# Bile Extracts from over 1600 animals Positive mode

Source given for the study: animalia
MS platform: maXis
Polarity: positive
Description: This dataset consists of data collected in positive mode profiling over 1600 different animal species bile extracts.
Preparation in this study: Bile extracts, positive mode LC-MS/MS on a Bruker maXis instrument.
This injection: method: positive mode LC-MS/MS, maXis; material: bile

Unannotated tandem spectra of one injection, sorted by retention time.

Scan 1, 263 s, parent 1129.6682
Mz=377.2833, intensity=7 / Mz=502.2967, intensity=81 / Mz=503.3009, intensity=31 / Mz=504.2966, intensity=7 / Mz=520.3071, intensity=75 / Mz=521.3120, intensity=28 / Mz=522.3077, intensity=8 / Mz=538.3185, intensity=100 / Mz=539.3221, intensity=36 / Mz=540.3190, intensity=12 /
Mz=556.3280, intensity=65 / Mz=557.3281, intensity=18 / Mz=558.3322, intensity=7 / Mz=574.3400, intensity=34 / Mz=575.3464, intensity=9 / Mz=576.3400, intensity=5 / Mz=596.3192, intensity=4 / Mz=1129.6702, intensity=3

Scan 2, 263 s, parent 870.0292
Mz=377.2827, intensity=9 / Mz=420.2212, intensity=4 / Mz=502.2982, intensity=77 / Mz=503.3005, intensity=26 / Mz=504.3033, intensity=6 / Mz=520.3077, intensity=78 / Mz=521.3094, intensity=20 / Mz=522.3088, intensity=7 / Mz=538.3192, intensity=56 / Mz=539.3223, intensity=17 /
Mz=540.3184, intensity=5 / Mz=542.2908, intensity=3 / Mz=556.3295, intensity=52 / Mz=557.3354, intensity=18 / Mz=558.3334, intensity=5 / Mz=560.3030, intensity=9 / Mz=574.3400, intensity=46 / Mz=575.3455, intensity=14 / Mz=576.3515, intensity=4 / Mz=578.3079, intensity=20 /
Mz=579.3115, intensity=7 / Mz=596.3215, intensity=100 / Mz=597.3251, intensity=28 / Mz=598.3242, intensity=8

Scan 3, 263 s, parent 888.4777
Mz=377.2780, intensity=13 / Mz=420.2138, intensity=6 / Mz=502.2182, intensity=12 / Mz=502.2985, intensity=100 / Mz=503.2985, intensity=31 / Mz=504.3050, intensity=18 / Mz=520.3081, intensity=87 / Mz=521.3108, intensity=21 / Mz=522.3142, intensity=10 / Mz=538.3196, intensity=60 /
Mz=539.3237, intensity=27 / Mz=540.2983, intensity=7 / Mz=556.3275, intensity=64 / Mz=557.3339, intensity=22 / Mz=558.3218, intensity=6 / Mz=560.3052, intensity=6 / Mz=574.2291, intensity=14 / Mz=574.3382, intensity=32 / Mz=575.3229, intensity=6 / Mz=575.3532, intensity=12 /
Mz=578.3212, intensity=16 / Mz=592.2413, intensity=20 / Mz=593.2120, intensity=6 / Mz=594.2473, intensity=8 / Mz=596.3227, intensity=32 / Mz=597.3262, intensity=14 / Mz=610.2463, intensity=17 / Mz=618.3062, intensity=11

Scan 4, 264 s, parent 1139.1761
Mz=502.2973, intensity=45 / Mz=503.3023, intensity=16 / Mz=504.3025, intensity=4 / Mz=520.3077, intensity=47 / Mz=521.3117, intensity=16 / Mz=522.3040, intensity=5 / Mz=536.3036, intensity=4 / Mz=538.2025, intensity=3 / Mz=538.3196, intensity=79 / Mz=539.3252, intensity=27 /
Mz=540.3249, intensity=9 / Mz=541.3324, intensity=3 / Mz=556.2203, intensity=4 / Mz=556.3287, intensity=100 / Mz=557.3304, intensity=35 / Mz=558.3388, intensity=12 / Mz=574.1406, intensity=3 / Mz=574.3386, intensity=100 / Mz=575.2477, intensity=3 / Mz=575.3381, intensity=20 /
Mz=576.2773, intensity=3 / Mz=576.3435, intensity=10 / Mz=596.3217, intensity=15 / Mz=597.2783, intensity=3 / Mz=597.3177, intensity=6 / Mz=1129.6627, intensity=11 / Mz=1130.6746, intensity=9 / Mz=1131.6832, intensity=4

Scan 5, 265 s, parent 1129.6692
Mz=377.2823, intensity=5 / Mz=420.2184, intensity=3 / Mz=502.2982, intensity=78 / Mz=503.2982, intensity=22 / Mz=504.2968, intensity=8 / Mz=520.3084, intensity=72 / Mz=521.3110, intensity=23 / Mz=522.3130, intensity=6 / Mz=538.3185, intensity=100 / Mz=539.3220, intensity=33 /
Mz=540.3254, intensity=11 / Mz=556.3301, intensity=54 / Mz=557.3342, intensity=19 / Mz=558.3382, intensity=5 / Mz=574.3369, intensity=28 / Mz=575.3423, intensity=9 / Mz=596.3324, intensity=3 / Mz=1129.6779, intensity=3

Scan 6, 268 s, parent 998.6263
Mz=126.0228, intensity=3 / Mz=377.2810, intensity=11 / Mz=378.2830, intensity=3 / Mz=395.2947, intensity=3 / Mz=420.2195, intensity=5 / Mz=500.2793, intensity=7 / Mz=502.2971, intensity=95 / Mz=503.3018, intensity=28 / Mz=504.2994, intensity=8 / Mz=518.2930, intensity=15 /
Mz=519.2988, intensity=4 / Mz=520.3076, intensity=100 / Mz=521.3108, intensity=30 / Mz=522.3123, intensity=10 / Mz=536.3062, intensity=11 / Mz=537.3074, intensity=3 / Mz=538.3168, intensity=66 / Mz=539.3208, intensity=25 / Mz=540.3151, intensity=6 / Mz=554.3139, intensity=4 /
Mz=556.3309, intensity=42 / Mz=557.3313, intensity=16 / Mz=558.3270, intensity=4 / Mz=574.3409, intensity=20 / Mz=575.3406, intensity=7 / Mz=578.3130, intensity=8

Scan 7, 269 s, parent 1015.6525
Mz=377.2857, intensity=8 / Mz=502.2990, intensity=73 / Mz=503.3050, intensity=23 / Mz=504.2973, intensity=9 / Mz=518.2653, intensity=8 / Mz=518.2924, intensity=9 / Mz=520.3096, intensity=74 / Mz=521.3111, intensity=31 / Mz=522.3235, intensity=7 / Mz=536.3094, intensity=15 /
Mz=538.3185, intensity=81 / Mz=539.3251, intensity=30 / Mz=540.3237, intensity=12 / Mz=552.2996, intensity=9 / Mz=556.3289, intensity=82 / Mz=557.3339, intensity=40 / Mz=558.2887, intensity=8 / Mz=558.3283, intensity=8 / Mz=560.3053, intensity=7 / Mz=572.3185, intensity=8 /
Mz=574.3429, intensity=100 / Mz=575.3462, intensity=35 / Mz=576.2642, intensity=7 / Mz=576.3459, intensity=9 / Mz=578.3087, intensity=24 / Mz=594.2849, intensity=10 / Mz=596.3194, intensity=18 / Mz=612.2844, intensity=7

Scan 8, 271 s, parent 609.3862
Mz=316.1864, intensity=100 / Mz=317.1902, intensity=18

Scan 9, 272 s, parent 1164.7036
Mz=502.2943, intensity=13 / Mz=503.2997, intensity=6 / Mz=520.3088, intensity=91 / Mz=521.3126, intensity=32 / Mz=522.3103, intensity=11 / Mz=536.2990, intensity=5 / Mz=538.3200, intensity=100 / Mz=539.3235, intensity=31 / Mz=540.3214, intensity=11 / Mz=541.3216, intensity=3 /
Mz=542.2912, intensity=5 / Mz=554.3218, intensity=4 / Mz=556.3289, intensity=48 / Mz=557.3361, intensity=18 / Mz=558.3312, intensity=5 / Mz=560.3005, intensity=10 / Mz=572.3243, intensity=4 / Mz=574.3385, intensity=84 / Mz=575.3422, intensity=31 / Mz=576.3412, intensity=10 /
Mz=578.3109, intensity=20 / Mz=579.3165, intensity=4 / Mz=591.3694, intensity=23 / Mz=592.3683, intensity=8 / Mz=596.3240, intensity=70 / Mz=597.3245, intensity=8 / Mz=1147.6812, intensity=5 / Mz=1148.6882, intensity=4

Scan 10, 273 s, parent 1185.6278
Mz=502.3068, intensity=7 / Mz=520.3140, intensity=15 / Mz=521.3120, intensity=5 / Mz=538.3237, intensity=13 / Mz=539.3151, intensity=5 / Mz=540.2395, intensity=5 / Mz=556.3199, intensity=9 / Mz=558.2614, intensity=15 / Mz=559.2603, intensity=7 / Mz=560.2918, intensity=7 /
Mz=574.3474, intensity=14 / Mz=576.2719, intensity=8 / Mz=578.3079, intensity=25 / Mz=579.3163, intensity=6 / Mz=594.2750, intensity=9 / Mz=596.3201, intensity=100 / Mz=597.3264, intensity=39 / Mz=598.3312, intensity=13 / Mz=610.2456, intensity=5 / Mz=612.2929, intensity=7 /
Mz=613.2869, intensity=7 / Mz=618.3019, intensity=12 / Mz=1077.5605, intensity=10 / Mz=1078.5536, intensity=7 / Mz=1113.5884, intensity=9 / Mz=1131.6116, intensity=5 / Mz=1167.6328, intensity=6 / Mz=1169.6545, intensity=5

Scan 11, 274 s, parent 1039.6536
Mz=266.1069, intensity=5 / Mz=337.2437, intensity=4 / Mz=377.2784, intensity=6 / Mz=412.2809, intensity=13 / Mz=413.2902, intensity=5 / Mz=430.2978, intensity=12 / Mz=431.2923, intensity=4 / Mz=448.3009, intensity=4 / Mz=500.2737, intensity=10 / Mz=501.2843, intensity=4 /
Mz=502.2943, intensity=26 / Mz=503.2988, intensity=7 / Mz=518.2919, intensity=25 / Mz=519.3016, intensity=7 / Mz=520.3069, intensity=100 / Mz=521.3107, intensity=35 / Mz=522.3141, intensity=9 / Mz=536.3064, intensity=24 / Mz=537.3058, intensity=9 / Mz=538.3188, intensity=45 /
Mz=539.3193, intensity=14 / Mz=540.3309, intensity=5 / Mz=554.3089, intensity=6 / Mz=556.3292, intensity=16 / Mz=557.3376, intensity=6 / Mz=572.3227, intensity=6 / Mz=574.3367, intensity=8 / Mz=575.3388, intensity=4

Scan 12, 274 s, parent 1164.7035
Mz=502.2966, intensity=31 / Mz=503.3045, intensity=15 / Mz=518.2974, intensity=15 / Mz=519.3046, intensity=9 / Mz=520.3069, intensity=86 / Mz=521.3124, intensity=29 / Mz=536.3002, intensity=27 / Mz=537.3100, intensity=12 / Mz=538.3181, intensity=85 / Mz=539.3209, intensity=29 /
Mz=540.3141, intensity=9 / Mz=554.3065, intensity=18 / Mz=555.3185, intensity=9 / Mz=556.3293, intensity=56 / Mz=557.3331, intensity=20 / Mz=558.3311, intensity=9 / Mz=560.2899, intensity=11 / Mz=572.3298, intensity=23 / Mz=574.3426, intensity=73 / Mz=575.3454, intensity=32 /
Mz=576.3231, intensity=13 / Mz=578.3093, intensity=29 / Mz=591.3653, intensity=14 / Mz=594.3096, intensity=28 / Mz=595.3173, intensity=9 / Mz=596.3199, intensity=100 / Mz=597.3067, intensity=14 / Mz=597.3282, intensity=13
